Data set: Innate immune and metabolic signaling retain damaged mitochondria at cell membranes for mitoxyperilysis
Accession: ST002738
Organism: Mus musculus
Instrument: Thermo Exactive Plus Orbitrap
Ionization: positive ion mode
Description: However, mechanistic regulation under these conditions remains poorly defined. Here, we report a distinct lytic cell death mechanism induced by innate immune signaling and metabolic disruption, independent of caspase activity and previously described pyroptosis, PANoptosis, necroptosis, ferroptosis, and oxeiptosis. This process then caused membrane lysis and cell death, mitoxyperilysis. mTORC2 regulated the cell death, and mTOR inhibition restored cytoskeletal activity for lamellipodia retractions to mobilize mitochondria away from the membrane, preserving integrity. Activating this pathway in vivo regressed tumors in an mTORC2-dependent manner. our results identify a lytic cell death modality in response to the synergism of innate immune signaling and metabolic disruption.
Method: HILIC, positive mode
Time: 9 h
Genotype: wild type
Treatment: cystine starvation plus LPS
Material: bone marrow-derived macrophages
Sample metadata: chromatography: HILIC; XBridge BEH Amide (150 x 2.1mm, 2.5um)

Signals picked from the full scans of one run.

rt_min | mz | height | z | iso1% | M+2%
13.84 | 322.142 | 2.7e5 | - | - | -
13.84 | 204.159 | 1.9e5 | - | - | -
13.88 | 368.159 | 3.9e5 | - | - | -
13.92 | 711.067 | 2.7e6 | - | - | -
13.92 | 285.046 | 2.5e6 | - | - | -
13.92 | 709.070 | 1.5e6 | - | - | -
13.92 | 283.049 | 1.4e6 | - | - | -
13.92 | 344.040 | 7.0e5 | - | - | -
13.92 | 127.123 | 6.7e5 | - | - | -
13.92 | 84.081 | 5.4e5 | - | - | -
13.92 | 232.043 | 5.0e5 | - | - | -
13.92 | 134.117 | 4.3e5 | - | - | -
13.92 | 397.043 | 2.4e5 | - | - | -
13.92 | 614.882 | 2.1e5 | - | - | -
13.96 | 72.081 | 1.6e6 | - | - | -
13.96 | 199.180 | 4.5e5 | - | - | -
13.96 | 114.066 | 4.0e5 | - | - | -
13.96 | 524.852 | 3.0e5 | - | - | -
13.96 | 267.100 | 3.0e5 | - | - | -
13.96 | 245.096 | 2.8e5 | - | - | -
13.96 | 201.160 | 2.3e5 | - | - | -
14.01 | 120.102 | 1.3e6 | - | - | -
14.01 | 60.056 | 4.6e5 | - | - | -
14.01 | 117.102 | 3.7e5 | - | - | -
14.04 | 116.082 | 1.5e6 | - | - | -
14.04 | 245.189 | 2.8e5 | - | - | -
14.09 | 533.355 | 6.1e5 | 2 | 60 | -
14.09 | 524.350 | 4.5e5 | 1 | 24 | -
14.09 | 614.380 | 2.6e5 | 1 | 32 | -
14.13 | 238.093 | 2.0e6 | 1 | 9 | -
14.13 | 287.043 | 1.5e6 | - | - | -
14.13 | 289.040 | 4.9e5 | - | - | -
14.13 | 230.046 | 4.1e5 | - | - | -
14.13 | 71.037 | 2.7e5 | - | - | -
14.13 | 234.040 | 2.3e5 | - | - | -
14.13 | 220.083 | 2.0e5 | - | - | -
14.16 | 144.982 | 1.9e6 | - | - | -
14.16 | 150.112 | 1.5e6 | - | - | -
14.16 | 72.081 | 1.3e6 | - | - | -
14.16 | 102.091 | 1.1e6 | - | - | -
14.16 | 496.165 | 8.9e5 | 1 | 16 | -
14.16 | 164.128 | 8.6e5 | - | - | -
14.16 | 862.621 | 6.6e5 | 1 | 45 | -
14.16 | 780.931 | 3.9e5 | 2 | 86 | -
14.16 | 104.070 | 2.6e5 | - | - | -
14.16 | 844.610 | 2.5e5 | - | - | -
14.16 | 121.966 | 2.3e5 | - | - | -
14.16 | 341.043 | 1.8e5 | - | - | -
14.20 | 181.037 | 1.3e6 | - | - | -
14.20 | 129.102 | 1.1e6 | - | - | -
14.20 | 111.092 | 1.0e6 | - | - | -
14.20 | 118.123 | 7.4e5 | - | - | -
14.20 | 296.993 | 5.4e5 | - | - | -
14.20 | 189.068 | 3.9e5 | - | - | -
14.20 | 142.065 | 3.8e5 | - | - | -
14.20 | 103.955 | 3.3e5 | - | - | -
14.20 | 120.115 | 3.2e5 | - | - | -
14.20 | 120.045 | 3.0e5 | - | - | -
14.20 | 166.142 | 2.8e5 | - | - | -
14.20 | 105.090 | 2.6e5 | - | - | -
14.20 | 160.075 | 2.5e5 | - | - | -
14.20 | 86.060 | 2.4e5 | - | - | -
14.20 | 115.054 | 2.1e5 | - | - | -
14.24 | 132.081 | 2.5e6 | 1 | 10 | -
14.24 | 717.058 | 1.5e6 | - | - | -
14.24 | 170.060 | 1.2e6 | - | - | -
14.24 | 87.092 | 1.1e6 | - | - | -
14.24 | 91.054 | 9.0e5 | - | - | -
14.24 | 130.065 | 8.5e5 | - | - | -
14.24 | 146.980 | 8.0e5 | - | - | -
14.24 | 93.070 | 7.0e5 | - | - | -
14.24 | 143.073 | 5.9e5 | - | - | -
14.24 | 208.063 | 5.7e5 | - | - | -
14.24 | 239.248 | 5.3e5 | - | - | -
14.24 | 206.094 | 3.6e5 | - | - | -
14.24 | 707.073 | 3.5e5 | - | - | -
14.24 | 221.092 | 3.2e5 | - | - | -
14.24 | 294.992 | 3.0e5 | - | - | -
14.24 | 298.096 | 2.9e5 | - | - | -
14.24 | 157.076 | 2.6e5 | - | - | -
14.24 | 182.067 | 2.3e5 | - | - | -
14.24 | 150.055 | 2.3e5 | - | - | -
14.24 | 190.053 | 2.2e5 | - | - | -
14.24 | 206.084 | 2.1e5 | - | - | -
14.24 | 198.907 | 2.1e5 | - | - | -
14.24 | 105.954 | 1.8e5 | - | - | -
14.28 | 72.081 | 2.3e6 | - | - | -
14.28 | 255.981 | 1.4e6 | - | - | -
14.28 | 120.046 | 8.4e5 | - | - | -
14.28 | 190.086 | 7.7e5 | - | - | -
14.28 | 166.029 | 7.0e5 | - | - | -
14.28 | 299.008 | 5.6e5 | - | - | -
14.28 | 257.979 | 5.5e5 | - | - | -
14.28 | 120.011 | 4.6e5 | - | - | -
14.28 | 245.058 | 4.0e5 | - | - | -
14.28 | 115.957 | 3.2e5 | - | - | -
14.28 | 301.004 | 2.7e5 | - | - | -
14.28 | 185.165 | 2.6e5 | - | - | -
14.28 | 117.057 | 2.5e5 | - | - | -
14.28 | 291.639 | 2.5e5 | - | - | -
